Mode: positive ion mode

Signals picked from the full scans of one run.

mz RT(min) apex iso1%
607.159 5.43 4.5e1 -
688.105 5.43 3.5e1 -
111.986 5.46 4.3e1 -
154.995 5.46 4.1e1 -
662.263 5.46 3.5e1 -
871.300 5.55 3.9e1 -
839.308 5.58 4.1e1 -
154.990 5.60 4.8e1 -
141.962 5.68 7.4e1 -
203.130 5.69 8.6e1 -
204.125 5.69 4.6e1 -
559.142 5.72 6.4e1 -
207.065 5.72 1.5e2 15
441.045 5.72 4.8e1 -
207.160 5.72 4.6e1 -
615.154 5.72 4.3e1 -
457.194 5.73 6.1e1 -
351.102 5.74 1.0e2 -
646.081 5.74 8.6e1 -
457.201 5.75 5.7e1 -
441.029 5.75 4.8e1 -
809.294 5.76 7.7e1 -
647.099 5.76 6.1e1 -
809.304 5.77 9.5e1 46
624.214 5.77 5.5e1 -
309.225 5.78 7.1e1 -
128.953 5.79 7.3e1 -
141.959 5.82 7.4e1 -
335.057 5.83 4.4e1 -
422.120 5.89 1.2e2 -
434.070 5.89 7.0e1 -
531.026 5.89 4.1e1 -
875.255 5.89 1.2e2 -
414.154 5.89 1.1e2 23
610.194 5.89 6.1e1 -
531.035 5.89 4.7e1 -
536.031 5.89 4.3e1 -
877.257 5.89 3.7e1 -
252.109 5.90 1.3e2 -
218.103 5.90 1.1e2 -
502.074 5.90 5.5e1 -
202.127 5.91 1.5e2 -
714.265 5.91 1.3e2 41
516.056 5.91 5.3e1 -
516.066 5.92 3.8e1 -
474.148 5.93 6.3e1 -
420.140 5.93 3.7e1 -
610.205 5.94 5.9e1 38
853.322 5.96 7.6e1 -
102.014 5.99 4.4e1 -
154.993 6.00 3.5e1 -
325.106 6.00 4.1e1 24
807.324 6.01 5.5e1 61
576.156 6.05 4.2e1 -
169.980 6.10 3.5e1 -
336.103 6.11 5.7e1 -
186.958 6.12 9.7e1 -
543.195 6.14 1.2e2 36
111.984 6.16 4.7e1 -
159.969 6.16 3.5e1 -
823.309 6.17 8.9e1 57
141.961 6.18 8.2e1 -
592.171 6.18 4.2e1 -
207.066 6.19 6.4e1 -
112.017 6.20 4.4e1 -
102.014 6.21 5.2e1 -
209.155 6.28 4.4e1 -
805.316 6.30 3.8e1 -
576.161 6.32 8.1e1 40
525.187 6.34 1.5e2 28
596.104 6.34 9.1e1 59
191.145 6.34 6.9e1 -
597.112 6.34 5.9e1 28
567.156 6.34 4.2e1 -
421.178 6.34 3.4e1 -
596.115 6.35 8.1e1 -
128.955 6.38 7.1e1 -
526.183 6.39 3.7e1 -
111.983 6.52 4.2e1 -
111.985 6.59 3.8e1 -
454.182 6.68 3.7e1 -
159.967 6.68 3.6e1 -
186.958 6.71 1.2e2 -
182.982 6.76 3.8e1 -
111.981 6.80 3.9e1 -
154.990 6.81 6.0e1 -
102.013 6.89 3.7e1 -
111.984 6.96 4.6e1 -
154.991 6.99 5.8e1 -
102.014 7.03 5.2e1 -
154.987 7.04 5.0e1 -
339.216 7.05 4.9e1 -
321.205 7.07 4.8e1 -
130.009 7.12 9.1e1 -
163.038 7.14 4.5e1 -
154.990 7.15 5.1e1 -
163.041 7.17 4.3e1 -
141.963 7.20 7.6e1 -
226.177 7.31 4.1e1 -
143.041 7.38 3.5e1 -
182.979 7.42 4.3e1 -
111.983 7.42 3.8e1 -
102.013 7.44 4.7e1 -
154.987 7.45 5.0e1 -
130.968 7.53 1.1e2 -
102.015 7.55 5.4e1 -
159.966 7.66 3.8e1 -
111.984 7.70 4.1e1 -
158.004 7.74 1.2e2 -
154.989 7.83 5.3e1 -
141.960 7.86 8.4e1 -
171.994 7.94 3.9e1 -
482.215 7.98 9.9e1 26
335.058 7.99 5.5e1 -
518.093 8.00 6.8e1 -
186.957 8.02 1.1e2 -
317.046 8.02 4.8e1 -
111.985 8.09 4.3e1 -
102.013 8.14 5.7e1 -
182.986 8.22 4.1e1 -
228.196 8.24 9.1e1 -
111.983 8.25 3.7e1 -
102.017 8.27 3.8e1 -
102.014 8.31 4.5e1 -
139.989 8.31 3.7e1 -
128.952 8.34 9.4e1 -
186.957 8.41 1.0e2 -
186.958 8.52 1.1e2 -
130.009 8.56 8.3e1 -
141.959 8.74 7.5e1 -
111.984 8.74 5.0e1 -
141.963 8.80 7.9e1 -
102.014 8.83 4.5e1 -
154.990 8.84 5.5e1 -
128.953 8.90 8.6e1 -
141.961 8.91 7.4e1 -
154.987 8.92 4.8e1 -
281.098 8.95 5.3e1 -
487.088 8.95 4.8e1 -
475.235 8.95 3.9e1 -
474.241 8.95 1.3e2 -
432.230 8.95 1.2e2 -
267.121 8.95 1.1e2 -
409.155 8.95 8.2e1 -
425.129 8.95 7.9e1 21
466.213 8.96 8.8e1 38
486.089 8.96 8.2e1 -
409.160 8.97 7.5e1 -
405.200 8.97 5.6e1 -
369.164 8.97 5.4e1 -
281.100 8.97 4.9e1 -
121.065 8.98 1.3e2 13
182.975 9.06 4.2e1 -
405.207 9.06 4.2e1 -
433.232 9.06 3.7e1 -
486.086 9.07 5.5e1 -
277.179 9.08 3.6e1 -
419.215 9.09 7.7e1 -
182.977 9.14 4.6e1 -
154.989 9.15 5.4e1 -
156.970 9.17 3.8e1 -
102.017 9.18 3.6e1 -
169.980 9.21 3.5e1 -
281.100 9.22 4.4e1 -
102.012 9.23 3.5e1 -
425.132 9.24 4.3e1 -
389.180 9.26 5.2e1 -
790.364 9.31 3.9e1 -
267.121 9.32 6.4e1 -
419.221 9.32 6.4e1 -
409.156 9.33 5.5e1 -
242.283 9.34 8.5e1 -
154.990 9.36 5.3e1 -
154.989 9.39 5.2e1 -
111.984 9.41 4.1e1 -
102.015 9.47 3.9e1 -
139.989 9.47 3.5e1 -
182.975 9.56 3.6e1 -
141.961 9.63 8.1e1 -
154.992 9.64 4.2e1 -
102.014 9.68 4.0e1 -
154.987 9.72 4.9e1 -
111.985 9.75 3.6e1 -
139.990 9.79 3.5e1 -
184.985 9.90 3.5e1 -
128.954 10.02 7.3e1 -
297.242 10.02 4.2e1 -
381.260 10.05 4.3e1 -
191.179 10.05 8.6e1 -
337.235 10.07 6.1e1 -
297.238 10.07 5.7e1 -
154.989 10.07 5.0e1 -
346.290 10.08 1.5e2 27
135.118 10.08 7.8e1 -
332.277 10.11 3.9e1 -
337.229 10.12 5.9e1 27
341.266 10.17 6.8e1 -
376.301 10.18 1.3e2 -
381.257 10.18 9.7e1 -
102.013 10.18 3.6e1 -
